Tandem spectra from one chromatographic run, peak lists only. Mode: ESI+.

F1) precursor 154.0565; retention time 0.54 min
(80.0476, 150)
(108.0439, 999)
(109.0471, 90)
(110.0496, 47)
(136.0384, 274)
(137.0413, 66)

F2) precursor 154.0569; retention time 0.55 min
(77.0375, 23)
(80.0458, 131)
(81.0454, 21)
(103.0543, 17)
(108.0440, 999)
(109.0479, 106)
(110.0677, 19)
(119.9576, 16)
(120.0805, 14)
(128.9478, 18)
(135.0408, 18)
(136.0380, 160)
(146.0564, 16)

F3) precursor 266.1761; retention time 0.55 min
(84.0778, 40)
(91.0526, 14)
(96.0464, 19)
(103.0511, 17)
(105.0311, 30)
(112.1119, 162)
(117.0343, 18)
(119.0466, 15)
(120.0796, 16)
(122.0696, 64)
(123.0438, 999)
(123.0756, 29)
(124.0476, 64)
(125.0491, 21)
(128.1088, 19)
(129.1371, 24)
(135.0433, 38)
(136.0622, 80)
(137.0594, 59)
(139.0995, 15)
(144.0505, 23)
(145.0282, 70)
(145.0524, 34)
(149.0645, 17)
(153.0422, 16)
(153.0783, 14)
(163.0413, 87)
(164.0387, 16)
(164.0737, 13)
(165.0550, 138)
(166.0603, 14)
(175.1171, 19)
(176.1068, 15)
(177.0577, 60)
(222.1121, 343)
(223.1155, 62)

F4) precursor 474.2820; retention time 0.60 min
(100.0715, 11)
(105.0341, 13)
(112.1089, 11)
(123.0432, 121)
(136.0743, 14)
(137.0622, 14)
(159.0950, 10)
(163.0448, 15)
(165.0529, 93)
(202.0863, 12)
(221.1286, 21)
(222.1120, 999)
(223.1157, 144)
(224.1247, 14)
(236.1316, 118)
(237.1203, 11)
(239.1339, 19)
(286.0996, 10)
(292.2050, 11)
(293.1854, 34)
(303.0709, 13)
(310.2148, 46)
(339.2207, 13)
(350.1294, 14)
(456.2621, 12)
(457.2387, 46)
(458.2556, 11)
(471.1230, 10)

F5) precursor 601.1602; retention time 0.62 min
(184.1695, 121)
(216.1200, 238)
(257.0451, 347)
(258.0589, 167)
(291.0844, 134)
(297.0371, 195)
(311.0489, 591)
(312.0536, 143)
(313.0692, 447)
(337.0127, 135)
(337.2068, 164)
(431.0714, 470)
(449.0879, 999)
(450.0804, 310)
(465.0623, 123)
(558.0150, 132)
(599.3799, 160)
(599.4141, 161)

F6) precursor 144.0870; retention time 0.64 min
(89.0362, 57)
(90.0446, 145)
(91.0537, 206)
(103.0542, 156)
(115.0537, 999)
(116.0589, 169)
(117.0579, 545)
(118.0608, 140)
(127.0531, 140)
(128.0494, 192)
(129.0588, 57)
(133.0594, 35)
(134.0550, 43)
(135.0692, 30)
(141.0643, 29)
(142.0647, 433)

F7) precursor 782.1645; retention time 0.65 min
(143.0713, 24)
(144.0805, 999)
(145.0833, 103)
(161.1075, 112)
(162.1113, 16)
(622.0291, 188)
(623.0281, 23)

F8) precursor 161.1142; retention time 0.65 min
(89.0369, 23)
(90.0483, 14)
(91.0541, 74)
(92.0657, 12)
(103.0520, 77)
(104.0535, 18)
(115.0539, 346)
(116.0553, 62)
(117.0655, 237)
(118.0634, 43)
(127.0545, 80)
(128.0280, 11)
(128.0479, 43)
(129.0569, 22)
(130.0580, 11)
(134.0611, 13)
(141.0565, 11)
(142.0659, 89)
(143.0728, 699)
(144.0802, 999)
(145.0838, 147)
(146.0639, 19)
(155.0614, 112)
(156.0636, 15)

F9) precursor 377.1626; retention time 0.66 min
(93.0361, 19)
(115.9573, 27)
(120.0767, 25)
(121.0509, 18)
(133.9668, 27)
(144.0808, 25)
(148.9898, 19)
(151.9607, 19)
(151.9787, 23)
(157.9713, 25)
(172.0874, 178)
(173.0934, 32)
(192.0710, 26)
(198.0662, 47)
(200.0860, 60)
(216.0771, 135)
(218.0874, 18)
(243.0886, 999)
(244.0900, 82)
(246.1512, 20)
(297.1579, 18)
(311.9500, 23)
(316.1076, 29)
(329.2079, 20)
(333.1427, 25)
(335.1346, 18)
(335.1669, 41)
(337.2103, 29)
(352.1596, 26)
(355.1816, 21)
(359.1308, 47)

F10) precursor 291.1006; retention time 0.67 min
(94.0690, 34)
(99.0374, 37)
(107.0460, 37)
(111.0406, 37)
(115.0523, 74)
(119.0488, 76)
(123.0421, 552)
(123.0922, 34)
(124.0249, 37)
(124.0443, 51)
(127.0397, 42)
(133.0658, 61)
(135.0457, 49)
(139.0390, 999)
(140.0451, 56)
(143.0450, 127)
(144.0812, 64)
(145.0574, 34)
(147.0423, 339)
(148.0497, 44)
(151.0375, 51)
(151.0758, 43)
(153.0612, 41)
(161.0579, 264)
(163.0364, 58)
(165.0541, 65)
(176.0392, 36)
(177.0505, 71)
(179.0692, 102)
(189.0530, 54)
(190.0481, 33)
(197.1114, 33)
(207.0660, 77)
(213.0525, 40)
(231.0668, 37)
(289.1574, 33)

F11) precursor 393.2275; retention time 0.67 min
(103.0585, 174)
(111.0079, 157)
(123.0100, 155)
(127.0586, 155)
(137.0597, 457)
(139.0429, 178)
(144.0819, 302)
(149.0244, 214)
(153.0184, 403)
(165.0633, 187)
(209.0410, 241)
(223.0619, 999)
(224.0620, 218)
(232.0585, 160)
(247.9065, 147)
(264.9782, 151)
(272.1112, 185)
(277.0340, 149)
(283.1049, 149)
(287.9553, 185)
(320.1335, 149)
(328.1707, 159)
(333.1789, 201)
(345.2041, 170)
(347.1894, 285)
(355.1939, 222)

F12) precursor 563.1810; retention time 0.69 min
(107.0485, 512)
(119.0481, 286)
(123.0438, 293)
(139.0389, 352)
(145.0644, 141)
(147.0433, 999)
(148.0482, 95)
(151.0391, 191)
(165.0537, 126)
(167.0341, 268)
(171.0427, 152)
(179.0342, 172)
(189.0547, 309)
(191.0348, 105)
(213.0571, 86)
(215.0713, 110)
(227.0707, 169)
(231.0648, 439)
(232.0678, 91)
(233.0425, 140)
(243.0676, 143)
(245.0458, 123)
(245.0811, 159)
(255.0670, 343)
(256.0640, 90)
(257.0457, 185)
(267.0661, 92)
(273.0757, 271)
(275.0563, 270)
(285.0774, 237)
(287.0556, 573)
(288.0590, 112)
(291.0885, 126)
(299.0561, 108)
(393.0960, 95)
(409.0928, 171)

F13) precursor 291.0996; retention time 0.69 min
(84.0814, 15)
(93.0326, 18)
(99.0420, 24)
(110.9768, 15)
(111.0453, 27)
(115.0545, 26)
(119.0491, 123)
(123.0430, 579)
(124.0469, 38)
(131.0477, 41)
(133.0265, 19)
(133.0651, 23)
(137.0218, 39)
(137.0570, 18)
(138.9991, 20)
(139.0383, 999)
(140.0433, 75)
(143.0473, 77)
(145.0508, 16)
(147.0440, 328)
(148.0450, 43)
(153.0558, 38)
(161.0577, 177)
(162.0615, 37)
(162.0852, 22)
(165.0533, 59)
(177.0567, 67)
(178.0633, 33)
(179.0656, 73)
(180.0693, 16)
(181.0398, 17)
(181.0682, 17)
(189.0555, 72)
(190.0579, 24)
(199.0836, 17)
(207.0658, 139)

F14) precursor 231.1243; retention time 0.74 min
(95.0102, 35)
(116.0623, 49)
(118.0649, 72)
(130.0654, 333)
(132.0764, 30)
(142.1204, 31)
(143.0718, 615)
(144.0777, 157)
(146.0604, 141)
(154.0638, 172)
(155.0780, 40)
(156.0790, 184)
(157.0865, 159)
(158.0585, 35)
(158.0977, 999)
(159.1002, 208)
(167.0724, 74)
(168.0780, 368)
(169.0826, 118)
(170.0555, 31)
(170.0955, 40)
(188.0768, 95)
(213.1061, 31)
(214.0816, 92)

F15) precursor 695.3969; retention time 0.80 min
(123.0396, 97)
(222.1133, 999)
(223.1143, 119)
(231.0648, 54)
(274.9366, 56)
(293.1823, 578)
(295.1877, 88)
(305.1166, 51)
(457.2336, 80)
(622.0364, 127)
(677.3442, 64)
(693.3602, 82)

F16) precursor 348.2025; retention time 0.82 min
(111.0449, 72)
(112.1122, 164)
(120.0853, 78)
(123.0435, 999)
(124.0399, 52)
(129.1342, 63)
(139.0397, 75)
(145.0872, 55)
(165.0547, 109)
(168.9440, 55)
(194.0939, 62)
(198.1018, 54)
(202.1061, 110)
(216.1209, 118)
(222.1132, 592)
(223.0807, 61)
(225.0110, 52)
(226.0813, 80)
(229.9221, 57)
(231.0541, 52)
(240.1030, 111)
(244.1092, 55)
(279.1056, 52)
(287.1022, 61)
(293.1882, 212)
(319.2449, 55)

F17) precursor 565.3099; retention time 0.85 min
(107.0485, 381)
(108.0543, 138)
(119.0487, 122)
(139.0387, 398)
(145.0577, 178)
(147.0419, 999)
(148.0473, 182)
(149.0183, 132)
(152.0392, 126)
(161.0579, 248)
(165.0454, 169)
(167.0339, 280)
(171.0389, 126)
(171.0862, 118)
(179.0347, 186)
(189.0539, 161)
(192.0399, 119)
(215.0703, 133)
(227.0643, 156)
(231.0651, 430)
(232.0661, 244)
(243.0735, 238)
(245.0448, 231)
(245.0828, 244)
(255.0703, 244)
(257.0480, 315)
(267.0772, 113)
(273.0717, 285)
(275.0534, 261)
(276.0640, 245)
(285.0870, 135)
(286.0898, 119)
(287.0583, 644)
(303.0896, 113)

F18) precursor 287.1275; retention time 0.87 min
(103.0561, 67)
(104.0509, 53)
(121.0989, 39)
(145.0730, 66)
(156.0759, 39)
(158.0826, 65)
(170.0716, 109)
(171.0909, 59)
(172.0873, 972)
(173.1061, 860)
(174.1119, 170)
(175.0842, 100)
(189.0971, 61)
(189.1244, 48)
(190.0925, 74)
(198.0661, 310)
(198.1023, 261)
(199.1058, 43)
(200.0827, 224)
(201.1131, 52)
(216.0777, 724)
(216.1115, 232)
(217.0797, 84)
(218.0886, 133)
(226.0993, 45)
(243.0895, 999)
(244.1096, 230)
(263.9094, 44)
(269.1070, 45)
(270.1149, 39)

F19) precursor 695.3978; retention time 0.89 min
(123.0460, 15)
(164.0713, 11)
(165.0534, 39)
(221.1276, 39)
(222.1125, 999)
(223.0769, 17)
(223.1166, 81)
(224.1186, 29)
(236.1290, 28)
(293.1839, 458)
(294.1887, 122)
(295.1989, 23)
(310.2129, 13)
(359.0330, 11)
(457.2402, 83)
(458.2450, 16)
(474.2601, 32)
(513.3041, 43)
(514.3091, 14)
(531.3168, 64)
(532.3193, 24)
(540.0126, 13)
(602.0160, 11)
(622.0385, 15)
(677.3628, 32)
(678.3595, 43)
(693.1874, 13)
(693.3360, 31)

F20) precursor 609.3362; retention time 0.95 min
(170.0906, 350)
(303.0530, 999)
(304.0573, 350)
(339.2219, 408)
(447.2155, 322)

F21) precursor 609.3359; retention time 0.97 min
(137.0585, 44)
(303.0073, 50)
(303.0504, 999)
(304.0532, 133)
(471.0471, 40)

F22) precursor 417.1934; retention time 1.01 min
(107.0423, 118)
(112.0661, 134)
(146.1067, 124)
(184.9871, 146)
(203.0952, 186)
(255.1170, 296)
(273.1211, 999)
(274.1268, 261)
(317.1052, 147)

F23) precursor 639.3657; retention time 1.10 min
(110.0966, 82)
(111.0442, 62)
(150.0912, 185)
(191.1525, 127)
(199.1559, 51)
(219.1494, 291)
(222.1117, 962)
(223.1177, 105)
(291.1633, 117)
(292.1769, 121)
(293.1868, 428)
(294.1866, 89)
(309.9472, 53)
(339.0047, 54)
(339.2224, 67)
(401.2063, 85)
(439.2369, 53)
(439.2768, 103)
(440.2830, 59)
(444.2133, 52)
(457.2723, 69)
(518.0055, 133)
(540.0047, 69)
(542.0125, 75)
(582.0051, 183)
(601.9442, 52)
(602.0220, 999)
(603.0192, 149)
(617.9661, 60)
(619.9890, 61)
(621.3071, 91)
(622.0316, 56)

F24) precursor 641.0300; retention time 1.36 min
(123.9973, 41)
(160.0988, 44)
(219.1543, 43)
(222.1137, 72)
(393.9782, 54)
(455.9910, 77)
(517.9990, 101)
(520.0010, 73)
(522.0068, 63)
(538.0092, 68)
(539.8638, 42)
(540.0096, 146)
(544.0609, 42)
(562.0186, 82)
(582.0182, 117)
(602.0257, 999)
(603.0341, 221)
(617.9697, 66)
(622.0291, 41)
(637.9698, 92)
(638.3216, 75)

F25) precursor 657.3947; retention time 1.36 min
(196.0111, 954)
(602.0370, 999)
(622.0148, 865)

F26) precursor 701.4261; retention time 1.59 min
(338.1784, 205)
(622.0228, 407)
(644.0195, 999)

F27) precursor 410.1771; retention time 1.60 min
(109.0982, 173)
(157.1059, 92)
(188.9781, 104)
(191.0747, 103)
(255.0841, 119)
(272.0898, 103)
(273.0997, 97)
(285.1042, 387)
(337.0706, 145)
(339.2160, 241)
(340.2202, 170)
(357.2373, 181)
(359.2263, 118)
(374.0813, 91)
(374.1356, 191)
(375.1281, 96)
(392.1512, 999)
(393.1593, 166)

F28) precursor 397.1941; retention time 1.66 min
(91.0552, 58)
(115.9614, 87)
(117.0681, 99)
(118.0642, 178)
(130.0622, 50)
(131.0730, 74)
(131.9762, 36)
(133.9703, 104)
(144.0800, 35)
(146.0973, 85)
(151.9796, 36)
(162.0903, 71)
(164.0700, 100)
(165.0708, 51)
(172.0763, 40)
(182.0482, 57)
(183.0034, 40)
(190.0459, 32)
(190.0863, 999)
(191.0899, 100)
(204.9717, 31)
(227.9247, 29)
(247.1048, 33)
(248.0952, 53)
(269.0846, 31)
(290.9872, 31)
(311.9447, 31)
(331.9510, 38)
(333.9532, 36)
(337.2036, 76)
(339.2304, 46)
(351.1706, 974)
(352.1748, 188)
(353.1815, 33)
(373.9546, 52)
(393.9702, 65)

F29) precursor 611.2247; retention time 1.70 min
(85.0273, 61)
(129.0573, 31)
(151.0761, 19)
(153.0187, 229)
(163.0475, 20)
(171.0280, 112)
(177.0536, 151)
(179.0347, 28)
(180.0402, 21)
(195.0277, 77)
(196.0385, 20)
(219.0327, 63)
(245.0346, 21)
(263.0548, 75)
(281.0729, 24)
(285.0772, 44)
(301.0685, 31)
(302.0728, 28)
(303.0878, 999)
(303.8200, 19)
(304.0891, 144)
(315.0825, 18)
(345.1020, 23)
(369.0977, 47)
(396.1292, 16)
(413.1262, 46)
(414.1268, 18)
(431.1261, 17)

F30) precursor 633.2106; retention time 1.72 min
(102.0596, 435)
(152.0094, 431)
(179.9975, 340)
(206.1144, 418)
(296.0910, 452)
(325.0660, 500)
(327.0820, 400)
(331.0318, 345)
(331.0992, 999)
(339.2235, 508)
(373.0848, 340)
(483.1151, 560)
(487.1294, 431)
(615.1624, 426)

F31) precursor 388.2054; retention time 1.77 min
(102.0947, 76)
(107.0487, 100)
(112.0843, 120)
(113.9610, 46)
(115.0508, 45)
(121.0631, 57)
(133.0639, 427)
(151.0326, 46)
(163.0767, 65)
(173.0567, 38)
(179.0855, 66)
(191.0694, 999)
(192.0732, 238)
(192.1042, 48)
(193.0746, 56)
(203.0710, 63)
(205.1029, 49)
(209.0879, 42)
(216.0723, 54)
(233.0891, 131)
(243.0869, 85)
(244.0916, 54)
(248.0946, 41)
(249.0414, 62)
(250.0660, 42)
(250.1236, 57)
(297.1456, 39)
(301.1187, 39)
(319.0061, 42)
(353.1488, 217)
(371.1694, 127)

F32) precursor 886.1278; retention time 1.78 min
(265.0692, 999)
(266.0732, 121)
(267.0819, 45)
(283.0730, 49)
(331.0808, 61)
(430.1953, 41)
(622.0352, 115)
(644.0106, 525)
(645.0087, 73)
(746.1510, 48)

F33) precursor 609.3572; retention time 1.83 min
(120.0807, 24)
(123.0437, 41)
(135.0925, 42)
(136.0766, 45)
(164.0676, 40)
(165.0555, 50)
(179.1544, 26)
(189.1405, 37)
(207.1501, 43)
(221.1250, 24)
(222.0664, 60)
(222.1125, 999)
(223.1153, 109)
(224.1210, 35)
(231.1064, 24)
(293.1853, 215)
(305.1039, 22)
(343.1894, 31)
(371.1965, 146)
(372.2013, 36)
(383.0933, 20)
(427.2706, 90)
(428.2742, 34)
(445.2753, 22)
(457.2330, 20)
(581.3455, 24)
(591.3131, 54)
(592.3272, 55)
(594.2397, 21)
(607.3251, 23)

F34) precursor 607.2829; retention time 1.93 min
(86.0810, 284)
(101.1075, 210)
(123.0479, 221)
(163.0385, 292)
(216.1003, 215)
(222.1121, 999)
(225.1113, 221)
(266.0906, 237)
(287.1397, 205)
(293.1906, 369)
(317.1276, 306)
(327.1302, 223)
(417.1725, 560)
(605.3481, 242)

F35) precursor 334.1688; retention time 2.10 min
(103.0561, 36)
(130.0642, 999)
(131.0667, 86)
(132.0749, 33)
(144.0795, 364)
(147.0782, 38)
(154.0693, 68)
(162.1291, 33)
(176.0737, 75)
(182.0612, 33)
(188.0704, 120)
(189.0771, 74)
(202.1086, 46)
(209.1056, 36)
(210.1008, 48)
(227.0470, 41)
(227.0819, 35)
(227.1206, 50)
(231.0973, 37)
(240.1074, 45)
(241.0972, 71)
(255.1131, 105)
(257.1153, 55)
(258.1312, 33)

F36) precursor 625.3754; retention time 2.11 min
(222.1127, 73)
(223.1160, 11)
(293.1852, 20)
(331.9544, 17)
(351.9627, 14)
(393.9711, 32)
(413.9761, 21)
(415.9720, 19)
(455.9873, 24)
(457.9849, 10)
(475.9933, 30)
(477.9907, 56)
(478.9909, 11)
(540.0058, 133)
(541.0086, 36)
(558.0187, 48)
(559.0172, 17)
(622.0291, 999)
(623.0319, 320)
(623.3431, 66)

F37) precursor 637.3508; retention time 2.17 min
(84.0796, 27)
(120.0821, 34)
(121.0863, 31)
(136.0744, 30)
(147.0405, 57)
(153.0613, 37)
(213.1331, 24)
(223.1149, 26)
(274.1044, 28)
(284.1518, 26)
(329.1464, 29)
(343.1672, 322)
(344.1734, 999)
(345.1366, 29)
(345.1806, 183)
(469.2611, 147)
(470.2461, 26)
(471.2609, 31)
(512.2296, 111)
(513.2485, 34)
(514.1917, 23)
(559.3246, 23)
(602.0204, 105)
(603.0359, 31)
(635.2567, 30)

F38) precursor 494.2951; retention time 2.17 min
(89.0597, 567)
(133.0891, 268)
(144.0799, 591)
(151.0380, 443)
(165.0195, 292)
(177.0569, 371)
(177.1155, 999)
(189.0467, 316)
(199.0999, 268)
(207.0542, 384)
(215.0906, 330)
(229.0722, 415)
(249.0988, 302)
(269.0739, 512)
(271.0959, 820)
(272.0862, 306)
(274.1261, 268)
(283.1762, 319)
(301.1075, 268)
(326.1234, 326)
(326.6866, 299)
(354.1096, 292)
(355.1751, 323)
(491.7679, 560)
(492.1723, 360)

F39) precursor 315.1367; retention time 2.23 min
(103.0541, 102)
(105.0694, 354)
(107.0481, 533)
(115.0566, 65)
(121.0611, 117)
(123.0429, 581)
(124.0486, 76)
(129.0692, 51)
(131.0456, 63)
(133.0641, 999)
(134.0658, 85)
(137.0630, 103)
(145.0642, 514)
(146.0706, 57)
(149.0600, 483)
(151.0387, 67)
(155.0593, 55)
(159.0788, 56)
(161.0582, 240)
(162.0620, 63)
(163.0755, 69)
(165.0541, 94)
(175.0741, 74)
(190.0649, 67)
(203.0677, 84)
(205.0979, 53)
(207.0796, 48)
(209.0998, 77)
(215.0841, 62)
(218.0753, 50)
(233.0995, 92)
(236.0802, 74)
(251.1048, 66)
(261.0918, 89)
(264.0799, 140)
(279.1006, 72)

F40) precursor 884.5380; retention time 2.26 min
(85.0160, 629)
(127.0352, 637)
(253.2011, 709)
(271.2089, 734)
(285.0086, 661)
(291.1678, 637)
(379.1172, 621)
(414.3336, 661)
(428.1328, 758)
(429.2034, 766)
(554.1141, 621)
(593.2550, 653)
(721.3422, 725)
(733.4028, 677)
(866.4927, 999)
(867.4821, 717)

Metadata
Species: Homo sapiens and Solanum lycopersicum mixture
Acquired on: maXis
Sample: material: mixture of human serum (NIST SRM 1950), human fecal extracts and tomato seedling extract; serum percent: 0; extract: 70/30 methanol/water, SPE Oasis HLB
Title: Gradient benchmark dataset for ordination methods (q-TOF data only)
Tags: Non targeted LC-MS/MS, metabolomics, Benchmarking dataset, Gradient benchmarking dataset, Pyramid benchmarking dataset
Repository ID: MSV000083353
